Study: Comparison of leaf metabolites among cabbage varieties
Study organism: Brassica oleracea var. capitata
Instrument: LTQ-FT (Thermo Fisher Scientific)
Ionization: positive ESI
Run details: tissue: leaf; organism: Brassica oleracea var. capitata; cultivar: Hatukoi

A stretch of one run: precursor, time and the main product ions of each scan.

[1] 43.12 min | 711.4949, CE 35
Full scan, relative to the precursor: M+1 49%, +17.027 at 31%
m/z 570.4420/11 599.5250/100 679.1784/5 693.3011/13.

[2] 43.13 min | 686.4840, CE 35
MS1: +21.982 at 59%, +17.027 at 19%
m/z 194.8741/50 290.1376/34 298.3084/42 405.1812/32 406.0529/24 425.1279/14 446.2731/22 471.2021/40 473.2252/26 492.6648/24 504.1630/12 537.4759/24 569.8712/47 574.4653/100 580.3751/7 594.0503/10 599.6054/20 610.0312/20 627.5167/15 636.2710/55 643.9158/39 668.3591/86.

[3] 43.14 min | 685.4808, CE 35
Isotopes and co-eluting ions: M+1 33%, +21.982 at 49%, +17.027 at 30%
m/z 251.1345/6 261.2275/11 278.8577/8 294.2822/5 331.3022/15 369.1526/6 407.2274/13 409.3196/11 415.2106/4 445.8432/8 463.0360/5 473.0856/7 487.1909/19 489.1254/18 517.2823/14 523.3481/8 531.1962/8 554.1467/13 555.8367/4 557.3696/7 572.3785/23 573.4451/100 584.8675/4 587.7900/26 605.6150/14 627.4888/14 638.9168/17.

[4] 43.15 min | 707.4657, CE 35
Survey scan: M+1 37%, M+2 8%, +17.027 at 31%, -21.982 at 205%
m/z 535.4150/4 573.4824/5 595.4241/100 609.3735/6 613.6447/6.

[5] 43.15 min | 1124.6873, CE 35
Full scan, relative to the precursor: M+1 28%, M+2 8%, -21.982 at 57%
m/z 994.5618/7 995.7048/8 1038.6660/4 1065.6866/100 1066.6521/97 1095.6324/4 1105.6107/20 1106.6899/25.

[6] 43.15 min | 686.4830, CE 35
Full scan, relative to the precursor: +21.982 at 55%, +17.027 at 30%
m/z 283.1756/28 316.6788/6 343.2592/23 405.0470/18 408.3548/15 433.2623/14 475.2159/7 485.2473/22 518.5374/21 524.4288/16 527.1602/6 532.7010/16 553.8505/9 574.2788/100 588.5313/30 606.9980/11 626.0448/20 627.1910/21 658.3849/29 669.6125/34 671.4222/51.

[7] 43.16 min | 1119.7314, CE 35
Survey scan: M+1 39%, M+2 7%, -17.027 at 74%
m/z 473.2565/44 586.4082/45 609.4205/74 689.2472/34 736.4399/58 794.7803/55 820.2284/80 847.6068/62 851.5345/26 895.7484/52 911.5536/17 921.4651/20 944.8669/85 956.7145/42 972.6252/100 1009.4558/60 1031.6157/18 1055.4990/15 1075.7129/24 1091.4697/40 1093.0215/85 1102.4285/69.

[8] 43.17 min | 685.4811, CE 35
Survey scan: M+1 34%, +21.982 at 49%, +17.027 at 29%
m/z 239.2803/10 254.3117/25 279.0125/8 309.2001/9 313.6721/21 317.3056/92 323.6594/50 333.1107/58 405.3624/45 407.2160/8 425.1590/26 447.3376/8 473.3155/54 505.1367/24 556.7136/33 572.9105/100 573.7018/87 587.3901/61 591.6353/30 605.1918/16 621.4828/16 625.4312/25 653.3334/60 657.2195/7 666.6550/33 667.3983/90.

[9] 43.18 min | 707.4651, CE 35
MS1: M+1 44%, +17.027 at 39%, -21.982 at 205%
m/z 367.1456/4 573.2946/6 595.5390/100 609.6249/10 613.3914/7 689.4927/5.

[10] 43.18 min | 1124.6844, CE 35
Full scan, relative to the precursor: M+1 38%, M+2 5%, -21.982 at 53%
m/z 994.5807/9 995.6078/7 1065.6532/98 1066.6367/100 1105.6740/23 1106.6469/24.

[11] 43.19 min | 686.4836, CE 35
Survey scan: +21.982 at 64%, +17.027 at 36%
m/z 261.0660/6 310.1772/10 346.1429/7 355.1608/13 373.9453/5 383.1278/9 403.4958/8 408.4133/12 430.9639/8 475.5585/11 569.3514/5 574.4182/100 589.0765/11 594.1581/6 602.4182/34 617.6541/4 626.2908/47 627.7657/6 651.2470/16 654.0889/16.

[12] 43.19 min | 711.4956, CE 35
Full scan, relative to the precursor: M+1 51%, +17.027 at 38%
m/z 469.2878/6 487.3373/6 507.5984/4 525.3572/5 567.8635/5 570.4249/10 589.7955/8 598.2374/24 599.5214/100 613.3348/13.

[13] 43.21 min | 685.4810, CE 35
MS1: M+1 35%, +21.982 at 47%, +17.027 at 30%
m/z 297.3213/8 312.0923/7 313.2193/6 317.3054/8 389.4659/5 429.2889/5 452.2939/4 476.5057/6 499.5614/9 527.6204/4 571.2825/4 573.4470/100 587.2796/21 591.8046/8 605.4711/8 611.2128/6 628.5558/19 653.2210/10 655.0342/5 656.5135/5 666.8288/11.

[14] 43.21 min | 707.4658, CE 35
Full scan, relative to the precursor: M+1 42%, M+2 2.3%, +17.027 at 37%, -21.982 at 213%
m/z 451.0939/6 595.5095/100 609.5024/7 613.3899/8.

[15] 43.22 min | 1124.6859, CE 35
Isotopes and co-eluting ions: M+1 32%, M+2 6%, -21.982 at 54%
m/z 994.5083/5 995.6357/8 1065.6333/47 1066.6237/100 1096.6431/4 1105.6760/10 1106.6479/28.

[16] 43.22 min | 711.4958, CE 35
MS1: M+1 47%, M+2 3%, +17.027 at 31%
m/z 525.2480/8 581.1413/4 581.9412/5 598.3539/10 599.0366/13 599.6556/100 613.5557/7 693.6768/4.

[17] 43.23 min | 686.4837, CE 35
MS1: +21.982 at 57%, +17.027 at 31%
m/z 196.1080/29 265.1327/11 340.8829/22 374.4472/51 393.0059/51 406.3198/25 408.4666/13 430.4195/6 448.2384/24 487.2200/21 548.1127/12 570.4432/53 574.4262/88 588.4382/47 589.9481/9 592.4910/58 599.4210/32 602.3619/32 606.8792/36 615.4522/26 627.7470/36 640.3461/100 642.1560/37 654.1738/50 659.3426/19 668.4725/42.

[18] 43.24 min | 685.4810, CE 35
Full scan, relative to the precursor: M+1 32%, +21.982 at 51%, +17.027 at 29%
m/z 275.2370/9 279.0373/10 291.3340/24 330.1703/12 349.1830/5 351.1040/12 356.0774/7 430.2020/7 446.4923/13 461.4374/13 499.2060/12 535.4041/9 573.3994/100 581.2010/16 587.2542/43 588.1044/9 605.5248/21 626.5150/17 643.3292/10 653.7614/8 666.9419/7 667.6727/18.

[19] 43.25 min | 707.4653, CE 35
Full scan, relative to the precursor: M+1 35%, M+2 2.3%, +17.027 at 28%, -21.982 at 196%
m/z 447.3740/4 577.6626/4 595.4196/100 613.5759/5 689.5230/6.

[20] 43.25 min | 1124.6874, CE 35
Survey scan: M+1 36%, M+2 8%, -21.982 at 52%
m/z 994.5597/6 995.6460/5 1065.6466/81 1066.6168/100 1105.6952/18 1106.6676/22.

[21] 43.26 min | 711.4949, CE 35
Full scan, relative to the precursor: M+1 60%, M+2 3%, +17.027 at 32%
m/z 598.3911/11 599.4528/100 613.2136/10 613.8187/5 621.3214/4 640.5513/6.

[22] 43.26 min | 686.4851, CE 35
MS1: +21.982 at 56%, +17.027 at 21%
m/z 355.0748/14 426.3169/29 454.8599/10 471.4423/34 474.1908/72 474.9600/24 525.1751/41 545.2609/18 572.4255/23 574.4727/91 588.2259/66 588.8367/17 594.4434/28 599.4885/57 626.3364/33 643.6520/37 650.6821/26 668.5207/100 669.2814/28.

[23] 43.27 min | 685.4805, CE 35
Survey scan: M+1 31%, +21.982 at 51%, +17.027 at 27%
m/z 195.1426/7 243.2137/5 253.0033/7 265.0385/19 279.1446/5 292.8793/7 299.3416/20 321.0928/6 373.3838/10 407.2067/12 425.2125/8 473.2094/13 474.3750/8 499.1939/9 573.5032/90 587.5988/100 592.9788/14 667.2712/45.

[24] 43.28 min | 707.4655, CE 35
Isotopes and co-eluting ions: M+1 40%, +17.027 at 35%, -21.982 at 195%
m/z 469.4003/5 577.3683/4 595.4938/100 613.4777/5.

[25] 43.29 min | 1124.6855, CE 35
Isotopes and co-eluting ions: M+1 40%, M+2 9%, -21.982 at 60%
m/z 994.6194/5 995.6676/6 1065.6306/83 1066.6185/100 1105.6675/19 1106.6398/26.

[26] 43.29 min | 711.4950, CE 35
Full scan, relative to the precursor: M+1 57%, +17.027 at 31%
m/z 536.3788/4 599.5687/100 637.9151/5.

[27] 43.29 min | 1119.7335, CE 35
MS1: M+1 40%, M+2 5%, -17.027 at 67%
m/z 571.3992/15 602.0330/10 703.1434/14 722.4471/5 732.6252/25 763.4764/29 781.6339/10 782.5184/8 789.9000/16 821.3353/22 858.2062/15 928.6176/12 958.6824/16 962.4204/88 1009.0605/19 1009.8894/12 1033.5632/12 1035.4034/26 1047.5026/41 1062.4932/18 1076.7588/25 1087.5754/55 1091.9344/100.

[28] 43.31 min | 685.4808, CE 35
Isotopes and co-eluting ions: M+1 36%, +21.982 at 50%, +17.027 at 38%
m/z 207.2566/7 223.0236/22 261.2736/22 299.1159/23 325.3560/10 333.3989/6 365.0623/15 405.1936/12 407.2081/39 426.2072/10 429.2303/10 431.4945/4 555.2905/21 563.3414/26 573.3488/100 587.3402/33 591.2718/15 605.9771/27 621.6976/20 634.2149/38 639.0455/11 643.5460/6 649.3321/25 653.2281/9 656.9922/7.

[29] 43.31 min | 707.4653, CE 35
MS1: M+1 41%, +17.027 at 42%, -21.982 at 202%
m/z 469.1920/5 521.3323/4 577.3119/6 595.4935/100 675.3300/5.

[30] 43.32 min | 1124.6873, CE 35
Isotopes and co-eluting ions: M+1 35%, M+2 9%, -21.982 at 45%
m/z 994.6205/8 995.6531/8 1038.6378/4 1065.6882/85 1066.6476/100 1105.6365/18 1106.6030/25.

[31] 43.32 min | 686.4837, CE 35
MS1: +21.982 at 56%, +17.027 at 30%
m/z 199.2429/19 281.3462/25 363.0689/58 369.2284/13 371.9454/27 390.3116/35 406.3509/21 407.0291/35 425.3215/74 428.8445/14 441.1502/12 448.3518/17 463.0743/26 466.2390/58 474.9347/21 500.7402/34 525.2038/100 559.6547/44 574.2729/83 588.7310/28 592.3284/21 626.6179/30 640.2366/32 654.6204/15 668.4599/84 669.5269/13.

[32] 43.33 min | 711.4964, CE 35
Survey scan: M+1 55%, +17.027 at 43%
m/z 341.3684/5 431.2786/5 436.4163/4 455.0880/8 465.2274/5 473.3034/5 485.3071/5 570.2429/5 581.5945/6 597.6121/7 599.5015/100 628.9246/4 676.7480/5 692.7513/7 694.4067/5.

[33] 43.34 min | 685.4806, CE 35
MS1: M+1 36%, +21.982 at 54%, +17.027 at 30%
m/z 220.1256/11 226.0539/5 278.9528/4 293.7340/22 317.3016/100 336.8245/7 391.1255/9 405.0237/26 415.0388/12 476.5234/13 478.0226/43 539.5485/19 557.2203/6 573.8754/12 579.3005/14 587.2896/35 605.9533/24 607.0661/15 609.9929/31 621.3882/20 627.8829/13 649.3082/56 666.7288/44 667.6061/36.

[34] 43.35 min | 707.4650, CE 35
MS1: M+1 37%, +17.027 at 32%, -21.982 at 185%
m/z 577.3704/5 595.4188/100 613.5536/6.

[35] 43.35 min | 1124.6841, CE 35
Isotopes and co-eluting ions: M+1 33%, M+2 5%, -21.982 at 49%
m/z 994.5688/8 995.5986/7 1065.7172/100 1066.6376/93 1105.7061/20 1106.6625/24.

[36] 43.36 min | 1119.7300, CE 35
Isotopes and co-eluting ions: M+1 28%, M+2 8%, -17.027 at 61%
m/z 498.1438/69 511.3420/40 589.7382/22 749.5631/35 764.9150/21 807.3558/33 820.6272/57 829.6895/42 876.5609/18 911.2947/28 932.8945/13 948.8424/26 962.5245/81 972.1893/35 985.5940/45 1008.7623/100 1009.9393/38 1032.9808/74 1061.5681/35 1075.5669/75 1076.2671/31 1089.8600/60 1091.9097/97 1092.6500/28.

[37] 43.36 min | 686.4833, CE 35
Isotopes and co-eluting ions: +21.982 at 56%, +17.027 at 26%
m/z 258.1287/23 317.3179/45 366.2388/12 391.1750/15 405.1505/4 408.3369/34 412.0983/19 430.2164/12 438.4196/22 451.1969/14 490.7680/18 514.0250/5 545.6245/4 554.4236/20 574.5370/100 588.3514/23 607.5888/10 612.3204/14 616.4295/37 626.1738/57 653.0357/7 654.3832/11 668.5969/22.

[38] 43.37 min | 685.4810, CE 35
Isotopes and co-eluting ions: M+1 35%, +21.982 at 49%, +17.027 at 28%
m/z 227.2288/19 261.2843/20 293.0111/7 305.2609/7 313.3682/21 317.2765/39 331.7676/22 332.9548/19 351.1060/6 359.0614/21 367.1754/22 369.2631/6 373.1700/41 406.9808/9 430.3135/40 443.2145/12 447.2172/37 473.4880/19 475.6712/41 500.4536/12 513.0179/11 517.2386/8 522.2399/20 544.3666/7 550.9058/18 573.5786/100 585.5195/13 587.5558/39 605.8586/7 625.2891/11 655.2147/24 666.1384/22 667.4800/86 669.5150/6.

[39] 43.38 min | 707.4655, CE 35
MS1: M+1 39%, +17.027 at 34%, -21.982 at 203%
m/z 521.4500/7 595.4261/100 609.4857/6 613.5381/9.

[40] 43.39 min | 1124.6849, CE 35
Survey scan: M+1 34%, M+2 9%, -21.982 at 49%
m/z 994.5686/6 995.6624/8 1038.7200/5 1065.6296/81 1066.6353/100 1105.5844/18 1106.6920/23.
